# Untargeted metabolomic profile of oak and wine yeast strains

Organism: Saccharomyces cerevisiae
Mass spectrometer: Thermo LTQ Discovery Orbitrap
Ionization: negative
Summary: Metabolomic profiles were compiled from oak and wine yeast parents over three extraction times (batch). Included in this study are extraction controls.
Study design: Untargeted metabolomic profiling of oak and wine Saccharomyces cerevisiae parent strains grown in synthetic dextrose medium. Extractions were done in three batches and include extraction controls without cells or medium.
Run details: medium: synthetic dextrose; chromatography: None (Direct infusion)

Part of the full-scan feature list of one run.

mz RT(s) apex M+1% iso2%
656.032 13 3.4e5 - -
146.046 13 3.1e5 - -
655.959 13 3.1e5 - -
145.062 13 2.9e5 - -
314.979 13 2.1e5 - -
134.916 13 1.7e5 - -
495.042 13 1.5e5 - -
59.014 13 1.4e5 - -
78.959 13 1.3e5 - -
164.002 13 1.1e5 - -
254.958 13 7.3e4 - -
272.056 13 6.7e4 - -
72.918 13 5.1e4 - -
184.002 13 4.7e4 - -
216.919 13 4.7e4 - -
280.985 13 4.5e4 - -
308.795 13 4.4e4 - -
72.911 13 4.4e4 - -
72.932 13 3.3e4 - -
118.942 13 3.3e4 - -
89.025 13 3.9e5 - -
277.033 13 3.8e5 9 -
113.025 13 3.5e5 - -
232.893 13 2.6e5 - -
656.260 13 2.4e5 - -
71.014 13 2.3e5 - -
656.133 13 2.2e5 - -
128.036 13 2.1e5 - -
270.839 13 1.5e5 - -
224.948 13 1.4e5 - -
174.089 13 1.3e5 - -
206.937 13 1.2e5 - -
143.035 13 1.2e5 - -
194.947 13 9.3e4 - -
87.009 13 7.8e4 - -
72.887 13 7.1e4 - -
164.036 13 6.3e4 - -
72.894 13 6.2e4 - -
72.905 13 5.5e4 - -
72.913 13 5.3e4 - -
232.902 13 5.0e4 - -
72.918 13 4.8e4 - -
72.897 13 4.7e4 - -
72.908 13 4.1e4 - -
254.865 13 4.0e4 - -
292.821 13 2.2e4 - -
163.997 14 8.3e4 - -
785.586 14 5.7e4 - -
72.873 14 5.7e4 - -
244.893 14 5.3e4 - -
485.859 14 4.9e4 - -
699.636 14 4.8e4 - -
397.075 14 4.3e4 - -
354.151 14 3.6e4 - -
217.012 14 6.6e4 - -
164.024 14 6.3e4 - -
406.763 14 6.2e4 - -
132.030 14 6.1e4 - -
72.877 14 5.8e4 - -
72.904 14 5.8e4 - -
452.899 14 4.4e4 - -
125.025 14 3.9e4 - -
679.483 14 3.4e4 - -
655.807 15 4.6e5 - -
655.696 15 3.8e5 - -
351.221 15 5.8e4 - -
269.248 15 3.2e4 - -
656.179 15 1.3e5 - -
325.125 15 9.0e4 - -
72.883 15 7.2e4 - -
195.605 15 6.9e4 - -
314.988 15 6.7e4 - -
485.913 15 4.5e4 - -
655.907 16 4.0e5 - -
131.083 16 1.0e5 - -
163.847 16 8.3e4 - -
163.889 16 6.4e4 - -
72.837 16 5.8e4 - -
158.970 16 5.7e4 - -
72.825 16 5.3e4 - -
72.822 16 5.3e4 - -
72.806 16 5.1e4 - -
73.030 16 2.7e4 - -
655.484 17 3.7e5 - -
101.025 17 3.4e5 - -
359.119 17 2.2e5 - -
156.991 17 1.1e5 - -
326.648 17 1.1e5 - -
163.916 17 1.0e5 - -
168.991 17 1.0e5 - -
163.871 17 6.7e4 - -
163.879 17 6.6e4 - -
163.829 17 4.6e4 - -
270.848 17 4.6e4 - -
154.062 17 4.0e4 - -
376.944 17 3.9e4 - -
83.014 17 3.3e4 - -
334.924 17 3.1e4 - -
179.056 17 5.2e5 - -
367.105 17 3.1e5 15 -
655.309 17 2.1e5 - -
326.626 17 1.9e5 - -
163.900 17 1.3e5 - -
173.105 17 1.1e5 - -
366.108 17 8.2e4 - -
72.828 17 6.7e4 - -
352.935 17 6.5e4 - -
72.844 17 5.9e4 - -
679.501 17 5.9e4 - -
72.831 17 5.4e4 - -
72.849 17 5.3e4 - -
232.929 17 3.9e4 - -
419.491 17 3.6e4 - -
655.224 18 2.5e5 - -
655.268 18 1.9e5 - -
655.293 18 1.3e5 - -
655.130 18 1.1e5 - -
72.833 18 7.2e4 - -
163.855 18 6.2e4 - -
163.850 18 4.6e4 - -
247.063 18 3.5e4 - -
99.009 18 3.3e4 - -
163.815 18 2.8e4 - -
321.173 18 3.1e4 - -
163.886 19 8.4e4 - -
163.873 19 7.7e4 - -
72.856 19 6.0e4 - -
72.836 19 5.7e4 - -
307.084 19 4.5e4 - -
72.825 19 4.0e4 - -
163.904 19 1.0e5 - -
163.943 19 8.8e4 - -
163.895 19 7.3e4 - -
72.838 19 6.1e4 - -
234.872 19 3.0e4 - -
163.933 20 9.5e4 - -
72.858 20 9.2e4 - -
72.851 20 7.7e4 - -
163.859 20 6.6e4 - -
272.828 20 6.1e4 - -
81.653 20 3.2e4 - -
656.218 20 2.5e5 - -
326.603 20 2.1e5 - -
164.008 20 7.0e4 - -
164.056 20 4.0e4 - -
292.826 20 3.1e4 - -
134.926 20 2.9e4 - -
655.940 21 3.4e5 - -
655.794 21 3.2e5 - -
326.634 21 2.1e5 - -
157.064 21 1.4e5 - -
163.946 21 1.2e5 - -
163.953 21 1.1e5 - -
163.998 21 6.5e4 - -
164.004 21 4.9e4 - -
205.035 21 3.8e4 - -
654.733 21 3.0e4 - -
655.767 21 4.9e5 - -
655.713 21 4.4e5 65 -
163.937 21 1.1e5 - -
163.919 21 9.2e4 - -
116.960 21 5.5e4 - -
190.882 21 4.7e4 - -
236.861 22 2.9e5 - -
159.007 22 1.2e5 - -
198.905 22 1.2e5 - -
163.967 22 1.1e5 - -
163.973 22 1.1e5 - -
336.817 22 7.3e4 - -
326.570 22 3.7e4 - -
655.755 22 3.9e5 62 -
220.887 22 1.1e5 - -
154.915 22 6.3e4 - -
272.837 22 5.4e4 - -
145.098 22 4.1e4 - -
115.077 22 2.4e4 - -
196.353 22 2.3e4 - -
655.684 23 2.5e5 - -
655.492 23 2.1e5 - -
163.922 23 7.8e4 - -
655.229 23 7.8e4 - -
72.833 23 5.2e4 - -
269.248 23 2.7e4 - -
656.125 23 2.4e5 - -
656.274 23 2.3e5 - -
160.949 23 6.9e4 - -
164.019 23 6.5e4 - -
164.044 23 6.3e4 - -
72.885 23 5.4e4 - -
72.900 23 5.0e4 - -
164.083 23 4.8e4 - -
320.843 23 4.4e4 - -
241.217 23 2.9e4 - -
655.196 24 5.3e4 - -
93.035 24 4.9e4 - -
326.596 24 2.2e5 - -
656.351 24 1.1e5 - -
163.994 24 1.0e5 - -
196.962 24 6.3e4 - -
238.859 24 5.8e4 - -
655.617 25 3.9e5 - -
655.602 25 3.6e5 - -
115.017 25 1.0e5 - -
655.535 25 3.7e5 - -
163.882 25 9.3e4 - -
655.586 26 3.0e5 - -
655.338 26 2.9e5 - -
163.857 26 6.4e4 - -
163.835 26 5.9e4 - -
72.840 26 5.5e4 - -
248.973 26 5.3e4 - -
679.481 26 5.2e4 - -
72.823 26 5.1e4 - -
163.786 26 4.5e4 - -
195.602 26 3.3e4 - -
99.043 26 3.2e4 - -
182.931 26 2.9e4 - -
81.651 26 2.5e4 - -
72.824 26 2.2e4 - -
656.257 26 1.8e5 - -
163.955 26 1.3e5 - -
72.890 26 6.9e4 - -
656.628 26 6.2e4 - -
279.233 26 2.6e4 - -
655.298 26 1.9e5 - -
655.655 26 1.8e5 - -
655.185 26 1.2e5 - -
195.607 26 6.5e4 - -
72.884 26 4.7e4 - -
655.979 27 4.3e5 - -
163.962 27 1.2e5 - -
163.979 27 8.5e4 - -
72.876 27 8.2e4 - -
655.865 27 6.0e5 - -
163.965 27 1.2e5 - -
72.879 27 7.1e4 - -
656.098 28 2.5e5 - -
326.602 28 2.0e5 - -
656.561 28 1.0e5 - -
72.900 28 6.6e4 - -
164.080 28 5.6e4 - -
656.532 28 5.2e4 - -
137.028 28 4.2e4 - -
72.921 28 4.1e4 - -
180.988 28 3.3e4 - -
72.936 28 3.0e4 - -
655.733 28 3.4e5 - -
164.056 28 5.6e4 - -
72.912 28 4.7e4 - -
485.914 28 4.2e4 - -
72.916 28 3.9e4 - -
72.914 28 3.9e4 - -
656.028 29 5.4e5 - -
655.998 29 2.5e5 - -
164.009 29 8.3e4 - -
164.035 29 7.3e4 - -
72.892 29 6.4e4 - -
164.051 29 6.2e4 - -
72.911 29 4.2e4 - -
164.047 29 8.1e4 - -
72.902 29 7.3e4 - -
163.990 29 6.7e4 - -
72.909 29 4.8e4 - -
72.906 29 4.1e4 - -
164.004 30 8.9e4 - -
164.025 30 8.8e4 - -
164.014 30 8.5e4 - -
72.896 30 6.4e4 - -
72.905 30 5.4e4 - -
655.074 30 2.5e4 - -
59.050 30 1.8e5 - -
326.612 30 1.3e5 - -
654.996 30 3.9e4 - -
241.217 30 3.0e4 - -
163.849 31 6.6e4 - -
72.830 31 4.6e4 - -
72.835 31 5.0e4 - -
72.848 31 4.8e4 - -
395.247 31 3.9e4 - -
326.618 32 1.8e5 - -
164.038 32 7.5e4 - -
195.611 32 4.8e4 - -
164.067 32 4.3e4 - -
72.919 32 4.1e4 - -
655.932 32 3.2e5 46 -
163.983 32 6.6e4 - -
485.901 32 5.1e4 - -
655.960 33 2.6e5 - -
655.893 33 2.6e5 - -
326.596 33 2.2e5 - -
656.244 33 2.1e5 - -
326.585 33 8.0e4 - -
656.444 33 6.2e4 - -
655.819 33 2.6e5 - -
655.504 34 4.2e5 - -
655.637 34 3.4e5 82 -
655.076 34 1.4e5 - -
163.894 34 9.2e4 - -
72.818 34 5.4e4 - -
72.823 34 5.0e4 - -
72.821 34 4.3e4 - -
269.248 34 4.2e4 - -
163.828 34 4.0e4 - -
72.827 34 3.6e4 - -
93.035 34 3.1e4 - -
72.856 34 8.4e4 - -
655.208 34 8.0e4 - -
72.819 34 4.4e4 - -
72.824 34 4.2e4 - -
655.568 35 2.8e5 - -
655.430 35 2.1e5 - -
655.313 35 1.4e5 - -
163.899 35 7.3e4 - -
654.870 35 3.7e4 - -
655.615 35 4.0e5 - -
163.926 35 9.7e4 - -
655.242 35 9.0e4 - -
163.904 35 8.4e4 - -
248.973 35 5.0e4 - -
72.841 35 4.4e4 - -
99.043 35 3.9e4 - -
308.198 35 3.7e4 - -
654.972 35 3.6e4 - -
199.170 35 2.7e4 - -
326.579 36 1.0e5 - -
163.959 36 9.3e4 - -
656.178 36 7.4e4 - -
655.842 37 5.1e5 - -
655.681 37 3.9e5 - -
195.613 37 5.8e4 - -
655.923 38 4.5e5 - -
163.933 38 1.2e5 - -
72.861 38 7.6e4 - -
163.976 38 7.0e4 - -
656.073 38 5.2e5 - -
655.985 38 2.8e5 - -
656.217 38 1.7e5 - -
164.003 38 1.1e5 - -
72.896 38 7.1e4 - -
279.233 38 3.1e4 - -
163.994 39 1.0e5 - -
419.501 39 3.4e4 - -
655.461 39 3.1e5 - -
655.359 39 1.7e5 - -
163.886 39 8.3e4 - -
72.821 39 6.8e4 - -
699.714 39 4.0e4 - -
655.599 40 3.6e5 - -
655.650 40 3.0e5 - -
655.334 40 1.4e5 - -
72.842 40 8.0e4 - -
72.831 40 4.8e4 - -
163.865 40 4.4e4 - -
137.028 40 2.9e4 - -
163.877 40 9.0e4 - -
163.870 40 6.6e4 - -
72.839 40 6.5e4 - -
163.832 40 3.3e4 - -
655.747 41 3.7e5 - -
655.694 41 3.7e5 - -
163.942 41 1.0e5 - -
72.862 41 8.0e4 - -
163.928 41 6.3e4 - -
485.912 41 4.5e4 - -
655.796 41 3.6e5 - -
679.518 41 6.1e4 - -
72.856 41 5.4e4 - -
656.478 41 1.2e5 - -
311.296 41 3.0e4 - -
59.014 41 3.0e4 - -
163.900 42 1.5e5 - -
679.535 42 4.3e4 - -
196.354 42 2.1e4 - -
164.049 43 8.5e4 - -
164.038 43 6.8e4 - -
